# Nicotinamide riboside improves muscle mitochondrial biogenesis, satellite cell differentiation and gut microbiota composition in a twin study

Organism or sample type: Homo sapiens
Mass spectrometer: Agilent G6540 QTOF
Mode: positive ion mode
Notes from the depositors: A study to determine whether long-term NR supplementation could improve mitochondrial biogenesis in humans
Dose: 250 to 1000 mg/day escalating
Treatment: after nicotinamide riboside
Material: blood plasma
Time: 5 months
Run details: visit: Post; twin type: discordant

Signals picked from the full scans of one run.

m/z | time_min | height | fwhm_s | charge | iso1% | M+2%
322.285 | 3.63 | 7.1e2 | 31 | 1 | 31 | -
114.062 | 3.63 | 5.5e2 | 11 | - | - | -
279.030 | 3.63 | 5.1e2 | 7 | - | - | -
659.514 | 3.63 | 4.2e2 | 10 | - | - | -
375.098 | 3.64 | 1.1e3 | 7 | - | - | -
428.337 | 3.64 | 7.3e2 | 10 | - | - | -
246.786 | 3.64 | 7.1e2 | 12 | - | - | -
402.100 | 3.64 | 7.0e2 | 9 | - | - | -
346.072 | 3.64 | 6.1e2 | 8 | - | - | -
322.714 | 3.64 | 6.0e2 | 15 | - | - | -
304.062 | 3.64 | 5.8e2 | 6 | - | - | -
115.085 | 3.64 | 4.6e2 | 4 | - | - | -
679.510 | 3.64 | 4.2e2 | 10 | - | - | -
252.209 | 3.64 | 4.0e2 | 5 | - | - | -
378.324 | 3.65 | 7.7e2 | 23 | - | - | -
273.048 | 3.65 | 7.0e2 | 5 | - | - | -
305.047 | 3.65 | 6.3e2 | 7 | - | - | -
199.128 | 3.65 | 5.4e2 | 10 | - | - | -
122.096 | 3.66 | 1.0e3 | 15 | - | - | -
119.089 | 3.66 | 6.6e2 | 7 | - | - | -
262.255 | 3.66 | 4.6e2 | 5 | - | - | -
256.263 | 3.66 | 4.1e2 | 9 | - | - | -
133.075 | 3.66 | 4.1e2 | 6 | - | - | -
290.287 | 3.66 | 4.1e2 | 4 | - | - | -
584.472 | 3.67 | 1.2e3 | 38 | - | - | -
213.194 | 3.67 | 7.7e2 | 5 | - | - | -
285.298 | 3.67 | 7.5e2 | 18 | - | - | -
440.381 | 3.67 | 6.5e2 | 10 | - | - | -
333.301 | 3.67 | 6.2e2 | 3 | - | - | -
672.525 | 3.67 | 5.5e2 | 32 | - | - | -
237.234 | 3.67 | 4.9e2 | 13 | - | - | -
347.314 | 3.67 | 4.6e2 | 10 | - | - | -
396.328 | 3.67 | 4.1e2 | 3 | - | - | -
311.313 | 3.68 | 8.5e2 | 21 | - | - | -
540.446 | 3.69 | 1.9e3 | 38 | - | - | -
282.280 | 3.69 | 6.6e2 | 14 | - | - | -
272.231 | 3.69 | 6.1e2 | 13 | - | - | -
229.198 | 3.69 | 6.0e2 | 20 | - | - | -
256.176 | 3.69 | 4.0e2 | 11 | - | - | -
114.065 | 3.71 | 5.8e2 | 21 | - | - | -
242.221 | 3.71 | 5.3e2 | 17 | - | - | -
59.060 | 3.71 | 5.2e2 | 7 | - | - | -
309.297 | 3.71 | 4.4e2 | 11 | - | - | -
131.118 | 3.72 | 1.5e3 | 5 | - | - | -
391.342 | 3.72 | 6.7e2 | 20 | - | - | -
243.206 | 3.72 | 5.7e2 | 13 | - | - | -
234.096 | 3.72 | 5.0e2 | 2 | - | - | -
422.306 | 3.72 | 5.0e2 | 18 | - | - | -
469.395 | 3.73 | 8.8e2 | 15 | - | - | -
707.490 | 3.73 | 8.4e2 | 27 | 1 | 47 | -
497.422 | 3.73 | 8.0e2 | 21 | - | - | -
114.055 | 3.73 | 6.7e2 | 6 | - | - | -
283.172 | 3.73 | 4.4e2 | 6 | - | - | -
512.415 | 3.74 | 1.9e3 | 57 | - | - | -
364.341 | 3.74 | 1.5e3 | 53 | - | - | -
604.384 | 3.74 | 8.3e2 | 20 | 1 | 62 | -
601.471 | 3.74 | 6.7e2 | 23 | - | - | -
210.162 | 3.74 | 5.0e2 | 18 | - | - | -
98.919 | 3.74 | 5.0e2 | 18 | - | - | -
614.483 | 3.75 | 1.7e3 | 58 | - | - | -
312.325 | 3.75 | 1.0e3 | 29 | - | - | -
227.155 | 3.75 | 7.2e2 | 4 | - | - | -
208.169 | 3.75 | 5.4e2 | 8 | - | - | -
281.091 | 3.75 | 5.0e2 | 15 | - | - | -
468.389 | 3.76 | 2.1e3 | 67 | - | - | -
227.171 | 3.76 | 1.2e3 | 4 | - | - | -
158.154 | 3.76 | 9.2e2 | 10 | - | - | -
226.179 | 3.76 | 7.7e2 | 4 | - | - | -
203.064 | 3.76 | 6.4e2 | 20 | - | - | -
119.090 | 3.76 | 5.9e2 | 4 | - | - | -
141.102 | 3.76 | 4.7e2 | 4 | - | - | -
380.337 | 3.77 | 2.0e3 | 58 | - | - | -
286.129 | 3.77 | 1.6e3 | 6 | - | - | -
454.370 | 3.77 | 5.3e2 | 4 | - | - | -
263.168 | 3.77 | 4.1e2 | 9 | - | - | -
133.105 | 3.77 | 3.9e2 | 8 | - | - | -
164.074 | 3.78 | 1.1e3 | 6 | - | - | -
615.487 | 3.78 | 7.5e2 | 18 | - | - | -
202.917 | 3.78 | 4.2e2 | 4 | - | - | -
124.039 | 3.78 | 4.1e2 | 6 | - | - | -
396.354 | 3.78 | 4.1e2 | 7 | - | - | -
308.294 | 3.79 | 1.7e3 | 22 | - | - | -
129.103 | 3.79 | 8.9e2 | 7 | - | - | -
585.476 | 3.79 | 4.7e2 | 18 | - | - | -
195.148 | 3.80 | 6.8e2 | 2 | - | - | -
229.199 | 3.80 | 4.5e2 | 4 | - | - | -
147.047 | 3.80 | 4.0e2 | 4 | - | - | -
556.442 | 3.81 | 1.8e3 | 35 | 1 | 36 | -
513.419 | 3.81 | 7.7e2 | 29 | - | - | -
351.328 | 3.81 | 7.5e2 | 21 | - | - | -
200.096 | 3.81 | 5.7e2 | 2 | - | - | -
498.401 | 3.81 | 4.1e2 | 11 | - | - | -
408.333 | 3.82 | 5.0e2 | 12 | - | - | -
199.130 | 3.83 | 8.1e2 | 20 | - | - | -
484.407 | 3.83 | 5.8e2 | 6 | - | - | -
189.056 | 3.83 | 4.7e2 | 10 | - | - | -
537.535 | 3.84 | 9.5e2 | 32 | - | - | -
289.293 | 3.84 | 5.9e2 | 22 | - | - | -
213.196 | 3.84 | 5.5e2 | 15 | - | - | -
182.058 | 3.85 | 1.1e3 | 7 | - | - | -
226.179 | 3.85 | 6.6e2 | 6 | - | - | -
96.922 | 3.85 | 6.4e2 | 21 | - | - | -
166.085 | 3.85 | 5.5e2 | 5 | - | - | -
466.296 | 3.85 | 5.0e2 | 2 | - | - | -
336.314 | 3.86 | 1.0e3 | 40 | - | - | -
571.460 | 3.86 | 9.7e2 | 37 | - | - | -
237.168 | 3.86 | 4.5e2 | 6 | - | - | -
237.233 | 3.87 | 6.5e2 | 16 | - | - | -
312.159 | 3.87 | 4.0e2 | 6 | - | - | -
185.164 | 3.87 | 4.0e2 | 11 | - | - | -
464.192 | 3.88 | 1.2e3 | 5 | 1 | 40 | -
188.140 | 3.88 | 9.4e2 | 6 | - | - | -
202.155 | 3.88 | 8.4e2 | 5 | - | - | -
333.300 | 3.88 | 7.8e2 | 6 | - | - | -
122.054 | 3.88 | 4.6e2 | 9 | - | - | -
702.535 | 3.89 | 6.7e2 | 15 | - | - | -
195.185 | 3.89 | 6.7e2 | 9 | - | - | -
243.133 | 3.89 | 4.6e2 | 7 | - | - | -
409.371 | 3.91 | 9.4e2 | 5 | - | - | -
257.221 | 3.91 | 6.1e2 | 6 | - | - | -
344.226 | 3.91 | 4.6e2 | 6 | - | - | -
364.143 | 3.91 | 4.0e2 | 6 | - | - | -
658.509 | 3.92 | 1.0e3 | 37 | - | - | -
142.099 | 3.92 | 4.3e2 | 3 | - | - | -
167.155 | 3.92 | 4.2e2 | 12 | - | - | -
316.321 | 3.93 | 7.0e2 | 24 | - | - | -
513.423 | 3.93 | 6.5e2 | 5 | - | - | -
234.222 | 3.93 | 6.4e2 | 19 | - | - | -
256.176 | 3.93 | 4.8e2 | 8 | - | - | -
600.468 | 3.94 | 1.1e3 | 31 | - | - | -
289.291 | 3.94 | 6.2e2 | 9 | - | - | -
157.171 | 3.94 | 5.3e2 | 13 | - | - | -
251.187 | 3.94 | 5.1e2 | 10 | - | - | -
422.347 | 3.94 | 4.6e2 | 16 | - | - | -
309.297 | 3.94 | 4.6e2 | 10 | - | - | -
239.150 | 3.95 | 1.0e3 | 17 | - | - | -
200.129 | 3.95 | 7.0e2 | 5 | - | - | -
272.235 | 3.95 | 5.7e2 | 6 | - | - | -
262.253 | 3.95 | 5.2e2 | 12 | - | - | -
218.077 | 3.95 | 4.6e2 | 6 | - | - | -
732.546 | 3.95 | 4.1e2 | 8 | - | - | -
288.290 | 3.96 | 1.8e3 | 70 | - | - | -
114.056 | 3.96 | 7.6e2 | 13 | - | - | -
146.117 | 3.96 | 7.1e2 | 7 | - | - | -
242.223 | 3.96 | 6.0e2 | 18 | - | - | -
538.536 | 3.96 | 4.9e2 | 16 | - | - | -
585.475 | 3.97 | 5.4e2 | 13 | - | - | -
89.059 | 3.97 | 5.0e2 | 7 | - | - | -
150.111 | 3.97 | 4.2e2 | 5 | - | - | -
228.196 | 3.98 | 2.0e3 | 16 | 1 | 23 | -
139.123 | 3.98 | 1.6e3 | 10 | - | - | -
227.174 | 3.98 | 1.3e3 | 29 | - | - | -
266.222 | 3.98 | 8.8e2 | 29 | - | - | -
122.061 | 3.98 | 7.1e2 | 3 | - | - | -
392.287 | 3.98 | 6.0e2 | 15 | - | - | -
702.532 | 3.98 | 4.7e2 | 7 | - | - | -
319.283 | 3.98 | 4.0e2 | 6 | - | - | -
151.096 | 3.99 | 2.1e3 | 70 | - | - | -
663.454 | 3.99 | 1.9e3 | 32 | 1 | 59 | -
688.519 | 3.99 | 4.9e2 | 22 | - | - | -
378.324 | 4.00 | 6.8e2 | 14 | - | - | -
280.238 | 4.00 | 6.2e2 | 7 | - | - | -
283.175 | 4.00 | 6.1e2 | 25 | - | - | -
171.148 | 4.00 | 5.9e2 | 11 | - | - | -
385.348 | 4.00 | 5.8e2 | 16 | - | - | -
243.287 | 4.01 | 9.7e2 | 20 | - | - | -
193.143 | 4.01 | 7.6e2 | 12 | - | - | -
131.162 | 4.02 | 4.9e2 | 25 | - | - | -
377.324 | 4.03 | 9.7e2 | 6 | - | - | -
143.118 | 4.04 | 9.0e2 | 27 | - | - | -
469.392 | 4.04 | 7.7e2 | 29 | - | - | -
242.222 | 4.04 | 7.6e2 | 12 | - | - | -
208.138 | 4.04 | 5.0e2 | 6 | - | - | -
96.921 | 4.04 | 4.8e2 | 16 | - | - | -
358.366 | 4.04 | 4.1e2 | 15 | - | - | -
257.147 | 4.05 | 7.5e2 | 4 | - | - | -
234.221 | 4.05 | 4.7e2 | 5 | - | - | -
322.283 | 4.06 | 8.2e2 | 16 | - | - | -
176.140 | 4.07 | 1.8e3 | 4 | - | - | -
179.005 | 4.08 | 1.1e3 | 6 | - | - | -
585.469 | 4.08 | 4.6e2 | 3 | - | - | -
172.956 | 4.08 | 4.6e2 | 4 | - | - | -
131.089 | 4.09 | 1.5e3 | 5 | - | - | -
363.312 | 4.09 | 6.3e2 | 24 | - | - | -
309.227 | 4.09 | 5.3e2 | 16 | - | - | -
629.501 | 4.09 | 4.5e2 | 14 | - | - | -
243.289 | 4.10 | 7.3e2 | 10 | - | - | -
185.166 | 4.10 | 4.6e2 | 11 | - | - | -
453.343 | 4.10 | 4.4e2 | 17 | - | - | -
114.061 | 4.11 | 4.4e2 | 7 | - | - | -
409.370 | 4.12 | 7.6e2 | 4 | - | - | -
702.536 | 4.12 | 5.6e2 | 18 | - | - | -
392.246 | 4.12 | 5.4e2 | 9 | - | - | -
131.162 | 4.12 | 4.3e2 | 34 | - | - | -
290.286 | 4.12 | 4.3e2 | 9 | - | - | -
174.126 | 4.13 | 8.1e2 | 18 | - | - | -
285.297 | 4.13 | 7.5e2 | 12 | - | - | -
243.135 | 4.13 | 4.9e2 | 4 | - | - | -
256.175 | 4.13 | 4.9e2 | 7 | - | - | -
152.070 | 4.14 | 1.4e3 | 6 | - | - | -
146.092 | 4.14 | 9.6e2 | 5 | - | - | -
199.131 | 4.14 | 9.4e2 | 6 | - | - | -
382.381 | 4.14 | 7.4e2 | 5 | - | - | -
226.179 | 4.14 | 6.4e2 | 5 | - | - | -
111.091 | 4.14 | 6.1e2 | 8 | - | - | -
202.179 | 4.14 | 4.3e2 | 10 | - | - | -
129.102 | 4.15 | 1.2e3 | 21 | - | - | -
679.510 | 4.15 | 9.7e2 | 18 | - | - | -
157.133 | 4.15 | 6.6e2 | 28 | - | - | -
210.161 | 4.15 | 6.0e2 | 13 | - | - | -
365.343 | 4.15 | 4.9e2 | 5 | - | - | -
339.345 | 4.16 | 1.3e3 | 12 | - | - | -
175.071 | 4.16 | 1.1e3 | 4 | - | - | -
272.234 | 4.16 | 7.4e2 | 4 | - | - | -
513.420 | 4.16 | 5.8e2 | 18 | - | - | -
440.378 | 4.16 | 4.5e2 | 9 | - | - | -
566.568 | 4.17 | 5.5e2 | 9 | - | - | -
172.956 | 4.17 | 5.4e2 | 4 | - | - | -
171.151 | 4.17 | 4.8e2 | 8 | - | - | -
175.144 | 4.17 | 4.2e2 | 5 | - | - | -
128.117 | 4.17 | 4.1e2 | 10 | - | - | -
256.262 | 4.18 | 5.2e2 | 6 | - | - | -
84.080 | 4.19 | 2.1e3 | 4 | - | - | -
384.347 | 4.19 | 1.4e3 | 31 | - | - | -
170.127 | 4.19 | 7.7e2 | 7 | - | - | -
155.118 | 4.19 | 7.0e2 | 7 | - | - | -
223.215 | 4.19 | 6.5e2 | 5 | - | - | -
212.143 | 4.20 | 1.0e3 | 23 | - | - | -
211.140 | 4.20 | 4.9e2 | 6 | - | - | -
157.170 | 4.20 | 4.8e2 | 18 | - | - | -
381.340 | 4.20 | 4.7e2 | 9 | - | - | -
440.355 | 4.20 | 4.3e2 | 10 | - | - | -
243.206 | 4.20 | 4.3e2 | 8 | - | - | -
435.179 | 4.20 | 4.0e2 | 7 | - | - | -
131.049 | 4.21 | 2.0e3 | 4 | - | - | -
377.327 | 4.21 | 9.5e2 | 42 | - | - | -
628.498 | 4.21 | 9.1e2 | 11 | - | - | -
529.218 | 4.21 | 6.0e2 | 4 | - | - | -
222.111 | 4.21 | 5.0e2 | 10 | - | - | -
309.232 | 4.21 | 5.0e2 | 4 | - | - | -
312.365 | 4.21 | 4.3e2 | 5 | - | - | -
141.102 | 4.21 | 4.3e2 | 17 | - | - | -
431.182 | 4.21 | 4.2e2 | 6 | - | - | -
290.282 | 4.21 | 4.0e2 | 10 | - | - | -
149.060 | 4.22 | 1.6e3 | 4 | - | - | -
258.107 | 4.22 | 9.1e2 | 4 | - | - | -
402.099 | 4.22 | 7.1e2 | 5 | - | - | -
312.327 | 4.22 | 6.9e2 | 4 | - | - | -
828.534 | 4.22 | 6.7e2 | 4 | - | - | -
829.535 | 4.22 | 6.3e2 | 3 | - | - | -
224.095 | 4.22 | 4.8e2 | 13 | - | - | -
364.143 | 4.22 | 4.2e2 | 3 | - | - | -
196.148 | 4.22 | 4.2e2 | 9 | - | - | -
352.216 | 4.22 | 4.1e2 | 13 | - | - | -
276.196 | 4.23 | 1.1e3 | 4 | - | - | -
266.224 | 4.23 | 7.9e2 | 6 | - | - | -
312.156 | 4.23 | 6.5e2 | 7 | - | - | -
644.494 | 4.23 | 6.3e2 | 34 | - | - | -
103.053 | 4.23 | 6.1e2 | 5 | - | - | -
754.619 | 4.23 | 6.0e2 | 10 | - | - | -
142.098 | 4.23 | 5.7e2 | 24 | - | - | -
234.222 | 4.23 | 4.4e2 | 21 | - | - | -
385.349 | 4.23 | 4.1e2 | 11 | - | - | -
251.185 | 4.24 | 1.0e3 | 15 | - | - | -
282.278 | 4.24 | 6.3e2 | 15 | - | - | -
171.149 | 4.24 | 4.8e2 | 10 | - | - | -
203.061 | 4.26 | 7.0e2 | 8 | - | - | -
210.160 | 4.27 | 7.4e2 | 15 | - | - | -
312.326 | 4.27 | 6.4e2 | 27 | - | - | -
364.309 | 4.27 | 4.0e2 | 11 | - | - | -
172.096 | 4.29 | 9.8e2 | 6 | - | - | -
156.113 | 4.29 | 7.3e2 | 12 | - | - | -
453.396 | 4.29 | 7.1e2 | 9 | - | - | -
469.435 | 4.29 | 5.5e2 | 5 | - | - | -
346.132 | 4.29 | 4.7e2 | 10 | - | - | -
338.142 | 4.30 | 8.9e2 | 4 | - | - | -
428.335 | 4.30 | 8.8e2 | 10 | - | - | -
394.162 | 4.30 | 8.2e2 | 4 | - | - | -
392.288 | 4.30 | 6.5e2 | 24 | - | - | -
495.234 | 4.30 | 6.2e2 | 4 | - | - | -
424.200 | 4.30 | 5.5e2 | 4 | - | - | -
180.049 | 4.30 | 5.4e2 | 10 | - | - | -
290.105 | 4.30 | 5.1e2 | 5 | - | - | -
310.136 | 4.30 | 4.6e2 | 8 | - | - | -
432.182 | 4.30 | 4.5e2 | 10 | - | - | -
248.094 | 4.30 | 4.1e2 | 6 | - | - | -
175.108 | 4.31 | 1.2e3 | 26 | - | - | -
794.546 | 4.31 | 7.6e2 | 6 | 1 | 74 | -
409.374 | 4.31 | 7.3e2 | 7 | - | - | -
59.060 | 4.31 | 6.7e2 | 9 | - | - | -
364.144 | 4.31 | 6.4e2 | 4 | - | - | -
243.134 | 4.31 | 6.3e2 | 6 | - | - | -
266.106 | 4.31 | 6.1e2 | 6 | - | - | -
213.197 | 4.31 | 5.8e2 | 10 | - | - | -
90.935 | 4.31 | 4.7e2 | 11 | - | - | -
197.128 | 4.31 | 4.1e2 | 18 | - | - | -
408.179 | 4.32 | 1.1e3 | 7 | - | - | -
565.566 | 4.32 | 6.4e2 | 32 | - | - | -
396.357 | 4.32 | 4.6e2 | 4 | - | - | -
218.093 | 4.33 | 1.4e3 | 3 | - | - | -
224.129 | 4.33 | 8.3e2 | 19 | - | - | -
867.540 | 4.33 | 6.8e2 | 4 | 1 | 61 | -
463.107 | 4.33 | 5.5e2 | 2 | - | - | -
538.538 | 4.33 | 5.4e2 | 8 | - | - | -
229.197 | 4.33 | 4.7e2 | 9 | - | - | -
130.065 | 4.34 | 2.0e3 | 5 | - | - | -
409.187 | 4.34 | 1.9e3 | 2 | - | - | -
249.061 | 4.34 | 1.7e3 | 4 | - | - | -
249.135 | 4.34 | 1.6e3 | 4 | - | - | -
227.078 | 4.34 | 1.5e3 | 3 | - | - | -
170.061 | 4.34 | 1.3e3 | 4 | - | - | -
117.058 | 4.34 | 1.3e3 | 4 | - | - | -
142.064 | 4.34 | 1.1e3 | 4 | - | - | -
158.083 | 4.34 | 9.5e2 | 5 | - | - | -
688.169 | 4.34 | 8.6e2 | 2 | - | - | -
541.232 | 4.34 | 8.1e2 | 4 | 1 | 54 | -
702.167 | 4.34 | 7.9e2 | 2 | - | - | -
485.085 | 4.34 | 7.6e2 | 2 | - | - | -
446.137 | 4.34 | 6.8e2 | 6 | - | - | -
546.487 | 4.34 | 6.6e2 | 12 | - | - | -
196.024 | 4.34 | 6.2e2 | 6 | - | - | -
499.082 | 4.34 | 5.6e2 | 3 | - | - | -
115.055 | 4.35 | 1.7e3 | 4 | - | - | -
192.066 | 4.35 | 1.5e3 | 5 | - | - | -
375.099 | 4.35 | 1.5e3 | 6 | - | - | -
359.124 | 4.35 | 1.3e3 | 17 | - | - | -
157.076 | 4.35 | 9.0e2 | 5 | - | - | -
136.075 | 4.35 | 6.6e2 | 5 | - | - | -
265.035 | 4.35 | 5.3e2 | 3 | - | - | -
109.076 | 4.35 | 4.9e2 | 21 | - | - | -
262.253 | 4.35 | 4.3e2 | 17 | - | - | -
568.231 | 4.35 | 4.2e2 | 3 | - | - | -
430.160 | 4.36 | 8.9e2 | 7 | - | - | -
312.362 | 4.36 | 6.5e2 | 10 | - | - | -
520.058 | 4.36 | 5.8e2 | 3 | - | - | -
115.086 | 4.38 | 1.2e3 | 5 | - | - | -
386.124 | 4.38 | 4.1e2 | 18 | - | - | -
72.081 | 4.39 | 1.1e3 | 4 | - | - | -
311.316 | 4.39 | 8.0e2 | 4 | - | - | -
272.233 | 4.39 | 5.9e2 | 12 | - | - | -
139.053 | 4.39 | 4.3e2 | 7 | - | - | -
239.150 | 4.40 | 9.4e2 | 14 | - | - | -
382.380 | 4.40 | 6.7e2 | 6 | - | - | -
378.325 | 4.40 | 5.5e2 | 17 | - | - | -
158.155 | 4.40 | 4.1e2 | 6 | - | - | -
114.065 | 4.41 | 6.6e2 | 23 | - | - | -
145.985 | 4.41 | 5.7e2 | 15 | - | - | -
170.129 | 4.41 | 4.7e2 | 16 | - | - | -
223.217 | 4.41 | 4.1e2 | 11 | - | - | -
193.145 | 4.42 | 7.3e2 | 11 | - | - | -
453.398 | 4.42 | 6.8e2 | 17 | - | - | -
312.359 | 4.42 | 6.2e2 | 4 | - | - | -
309.227 | 4.42 | 5.8e2 | 12 | - | - | -
430.165 | 4.42 | 5.4e2 | 7 | - | - | -
358.093 | 4.42 | 5.3e2 | 17 | - | - | -
398.373 | 4.42 | 4.0e2 | 7 | - | - | -
584.475 | 4.43 | 8.8e2 | 17 | - | - | -
227.170 | 4.43 | 8.7e2 | 12 | - | - | -
325.201 | 4.43 | 5.5e2 | 16 | - | - | -
156.114 | 4.43 | 5.4e2 | 3 | - | - | -
111.055 | 4.43 | 4.3e2 | 15 | - | - | -
382.376 | 4.44 | 9.6e2 | 4 | - | - | -
363.306 | 4.44 | 4.1e2 | 5 | - | - | -
266.223 | 4.45 | 7.5e2 | 13 | - | - | -
256.177 | 4.45 | 5.8e2 | 10 | - | - | -
213.141 | 4.45 | 4.2e2 | 10 | - | - | -
780.634 | 4.46 | 1.3e3 | 28 | - | - | -
351.331 | 4.46 | 5.6e2 | 5 | - | - | -
116.071 | 4.46 | 5.0e2 | 4 | - | - | -
406.329 | 4.46 | 4.3e2 | 7 | - | - | -
295.215 | 4.47 | 5.6e2 | 7 | - | - | -
225.127 | 4.47 | 5.4e2 | 3 | - | - | -
173.079 | 4.47 | 4.7e2 | 4 | - | - | -
195.123 | 4.48 | 1.9e3 | 31 | - | - | -
428.383 | 4.48 | 7.1e2 | 12 | - | - | -
497.422 | 4.48 | 6.6e2 | 15 | - | - | -
363.310 | 4.48 | 6.3e2 | 2 | - | - | -
80.947 | 4.48 | 4.5e2 | 9 | - | - | -
280.237 | 4.48 | 4.4e2 | 5 | - | - | -
211.145 | 4.48 | 4.0e2 | 6 | - | - | -
527.433 | 4.49 | 8.0e2 | 16 | - | - | -
146.081 | 4.49 | 5.4e2 | 3 | - | - | -
538.537 | 4.49 | 4.4e2 | 14 | - | - | -
104.071 | 4.49 | 4.3e2 | 11 | - | - | -
202.119 | 4.50 | 1.6e3 | 5 | - | - | -
546.491 | 4.50 | 7.7e2 | 15 | - | - | -
244.191 | 4.51 | 8.9e2 | 12 | - | - | -
122.055 | 4.51 | 6.8e2 | 15 | - | - | -
208.133 | 4.51 | 5.2e2 | 6 | - | - | -
196.123 | 4.51 | 4.3e2 | 6 | - | - | -
439.383 | 4.52 | 9.6e2 | 16 | - | - | -
794.549 | 4.52 | 9.3e2 | 4 | 1 | 62 | -
69.070 | 4.52 | 6.2e2 | 3 | - | - | -
226.181 | 4.52 | 6.1e2 | 10 | - | - | -
243.135 | 4.52 | 5.1e2 | 9 | - | - | -
547.489 | 4.52 | 5.1e2 | 8 | - | - | -
312.155 | 4.52 | 4.5e2 | 5 | - | - | -
344.230 | 4.52 | 4.5e2 | 6 | - | - | -
364.143 | 4.52 | 4.2e2 | 5 | - | - | -
337.142 | 4.53 | 1.6e3 | 7 | - | - | -
